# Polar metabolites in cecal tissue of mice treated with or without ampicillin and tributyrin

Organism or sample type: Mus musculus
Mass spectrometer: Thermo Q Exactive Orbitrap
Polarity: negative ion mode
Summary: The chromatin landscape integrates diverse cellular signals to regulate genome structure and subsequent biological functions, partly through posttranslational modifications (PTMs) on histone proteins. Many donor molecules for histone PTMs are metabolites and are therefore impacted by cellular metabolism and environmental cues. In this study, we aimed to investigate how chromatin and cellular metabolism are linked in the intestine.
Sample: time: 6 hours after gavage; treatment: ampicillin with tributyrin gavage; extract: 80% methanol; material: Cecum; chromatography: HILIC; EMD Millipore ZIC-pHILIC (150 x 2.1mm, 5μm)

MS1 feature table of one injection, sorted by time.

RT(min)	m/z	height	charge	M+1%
0.10	61.008	1.9e5	-	-
0.14	109.041	2.6e5	-	-
0.20	102.056	2.2e5	-	-
0.30	72.969	1.8e5	-	-
0.34	60.978	1.3e5	-	-
0.43	72.972	1.6e5	-	-
0.50	61.008	1.6e5	-	-
0.57	61.008	1.4e5	-	-
0.57	121.030	1.1e5	-	-
0.63	144.057	7.4e4	-	-
0.70	61.009	1.5e5	-	-
0.70	60.931	5.2e4	-	-
0.77	72.977	1.8e5	-	-
0.80	91.030	3.9e5	-	-
0.80	65.014	3.6e5	-	-
0.80	68.014	2.6e5	-	-
0.80	131.036	2.2e5	-	-
0.80	66.010	1.9e5	-	-
0.80	171.068	1.6e5	-	-
0.80	159.068	1.4e5	-	-
0.80	69.009	1.4e5	-	-
0.80	90.010	1.1e5	-	-
0.80	122.036	1.1e5	-	-
0.80	134.072	1.1e5	-	-
0.80	186.079	1.0e5	-	-
0.80	146.072	9.2e4	-	-
0.80	93.009	7.4e4	-	-
0.80	97.041	7.3e4	-	-
0.80	94.005	7.2e4	-	-
0.80	107.038	6.6e4	-	-
0.80	67.030	6.0e4	-	-
0.80	198.079	5.5e4	-	-
0.80	150.031	5.5e4	-	-
0.80	146.036	5.4e4	-	-
0.80	135.068	5.3e4	-	-
0.80	97.005	5.1e4	-	-
0.80	189.078	4.9e4	-	-
0.80	177.078	4.6e4	-	-
0.80	152.047	4.6e4	-	-
0.80	213.089	4.5e4	-	-
0.83	166.054	2.8e5	-	-
0.83	60.978	1.5e5	-	-
0.86	61.008	1.6e5	-	-
0.93	121.030	1.3e5	-	-
0.96	72.979	1.7e5	-	-
1.06	60.978	1.5e5	-	-
1.06	72.980	1.4e5	-	-
1.06	134.072	7.2e4	-	-
1.06	93.010	5.7e4	-	-
1.10	173.083	7.0e4	-	-
1.10	161.083	4.5e4	-	-
1.13	134.047	2.9e5	1	7
1.13	112.986	1.4e5	-	-
1.20	94.005	4.6e4	-	-
1.23	72.981	1.9e5	-	-
1.23	148.052	1.1e5	-	-
1.23	114.020	8.8e4	-	-
1.23	93.010	5.8e4	-	-
1.26	60.978	1.3e5	-	-
1.26	159.068	1.1e5	-	-
1.26	122.036	9.2e4	-	-
1.26	108.020	7.4e4	-	-
1.29	60.931	4.6e4	-	-
1.36	61.008	1.6e5	-	-
1.43	157.052	1.0e5	-	-
1.43	163.063	8.2e4	-	-
1.43	98.036	5.9e4	-	-
1.43	175.063	5.5e4	-	-
1.43	177.078	4.7e4	-	-
1.43	97.005	4.5e4	-	-
1.43	161.083	4.4e4	-	-
1.46	72.983	1.7e5	-	-
1.46	81.046	6.6e4	-	-
1.46	149.047	6.2e4	-	-
1.46	60.979	5.7e4	-	-
1.46	94.005	5.3e4	-	-
1.53	110.036	4.4e5	-	-
1.53	65.014	3.9e5	-	-
1.53	92.026	3.0e5	-	-
1.53	91.030	2.8e5	-	-
1.53	66.010	2.2e5	-	-
1.53	121.052	1.9e5	-	-
1.53	131.036	1.6e5	-	-
1.53	133.052	1.6e5	-	-
1.53	136.052	1.4e5	-	-
1.53	90.010	1.3e5	-	-
1.53	147.068	1.3e5	-	-
1.53	95.025	1.2e5	-	-
1.53	108.020	1.1e5	-	-
1.53	69.009	9.1e4	-	-
1.53	93.009	7.7e4	-	-
1.53	146.072	6.1e4	-	-
1.53	135.068	5.7e4	-	-
1.53	144.057	5.6e4	-	-
1.53	116.025	5.1e4	-	-
1.53	104.026	4.9e4	-	-
1.53	121.041	4.8e4	-	-
1.53	84.020	4.6e4	-	-
1.53	67.030	4.6e4	-	-
1.56	132.057	3.5e5	-	-
1.56	145.052	3.0e5	-	-
1.56	120.057	1.9e5	-	-
1.56	72.984	1.6e5	-	-
1.56	130.041	1.5e5	-	-
1.56	118.041	1.4e5	1	9
1.56	148.052	1.1e5	-	-
1.56	171.068	1.0e5	-	-
1.56	186.078	7.8e4	-	-
1.56	134.072	7.0e4	-	-
1.56	173.083	6.0e4	-	-
1.56	172.063	4.9e4	-	-
1.56	198.078	4.6e4	-	-
1.56	135.031	4.4e4	-	-
1.56	123.020	4.3e4	-	-
1.62	126.031	7.4e4	-	-
1.62	157.123	7.0e4	-	-
1.66	170.021	1.9e5	-	-
1.69	103.999	4.6e4	-	-
1.72	166.054	3.3e5	-	-
1.79	60.978	1.0e5	-	-
1.79	93.009	7.0e4	-	-
1.79	84.991	5.8e4	-	-
1.82	134.895	7.5e4	-	-
1.86	498.930	1.3e5	-	-
1.86	507.388	4.7e4	-	-
1.88	60.977	1.4e5	-	-
1.89	697.483	2.4e5	-	-
1.89	735.533	1.8e5	-	-
1.89	479.355	1.7e5	1	35
1.89	711.534	1.4e5	-	-
1.89	777.544	1.2e5	-	-
1.89	807.517	1.1e5	-	-
1.89	713.548	7.8e4	-	-
1.89	637.306	6.7e4	-	-
1.89	661.439	6.3e4	-	-
1.89	734.522	5.0e4	-	-
1.89	833.534	4.3e4	-	-
1.91	421.227	2.0e5	1	22
1.91	112.986	1.9e5	-	-
1.91	367.231	1.1e5	-	-
1.92	794.536	4.1e5	-	-
1.92	673.481	3.5e5	1	37
1.92	754.542	2.9e5	-	-
1.92	721.482	2.2e5	1	40
1.92	685.518	2.1e5	1	54
1.92	527.305	2.1e5	-	-
1.92	802.539	2.0e5	-	-
1.92	707.502	1.6e5	-	-
1.92	493.372	1.2e5	1	41
1.92	666.060	1.0e5	-	-
1.92	742.504	9.9e4	-	-
1.92	709.518	9.6e4	-	-
1.92	800.523	9.1e4	-	-
1.92	478.290	7.8e4	-	-
1.92	671.269	7.4e4	-	-
1.92	687.497	7.4e4	-	-
1.92	804.519	5.7e4	-	-
1.94	381.247	7.2e4	-	-
1.94	60.979	7.2e4	-	-
1.95	461.274	3.4e5	1	26
1.95	749.587	3.1e5	1	74
1.95	493.299	2.6e5	1	29
1.95	770.536	2.6e5	-	-
1.95	774.509	1.9e5	-	-
1.95	661.557	1.8e5	1	66
1.95	805.507	1.7e5	-	-
1.95	480.288	1.5e5	-	-
1.95	784.551	1.4e5	-	-
1.95	804.555	1.4e5	-	-
1.95	792.520	1.2e5	-	-
1.95	789.471	1.1e5	-	-
1.95	766.504	1.1e5	-	-
1.95	768.520	1.0e5	-	-
1.95	505.336	1.0e5	-	-
1.95	698.485	9.9e4	-	-
1.95	671.466	9.5e4	-	-
1.95	765.472	9.4e4	-	-
1.95	816.554	8.8e4	-	-
1.95	507.369	8.4e4	-	-
1.95	669.298	7.4e4	-	-
1.95	825.562	6.5e4	-	-
1.97	121.030	1.5e5	-	-
1.97	381.338	1.3e5	-	-
1.98	495.315	4.2e5	1	32
1.98	645.562	3.2e5	1	39
1.98	713.272	2.3e5	-	-
1.98	477.286	2.2e5	-	-
1.98	790.506	1.3e5	-	-
1.98	713.625	1.3e5	-	-
1.98	757.539	1.2e5	-	-
1.98	523.311	1.1e5	-	-
1.98	493.499	1.1e5	-	-
1.98	744.520	9.8e4	-	-
2.00	250.145	2.8e5	-	-
2.00	417.210	1.5e5	-	-
2.00	355.322	1.0e5	-	-
2.00	327.291	9.2e4	-	-
2.00	290.029	8.9e4	-	-
2.00	239.067	5.9e4	-	-
2.00	93.010	5.3e4	-	-
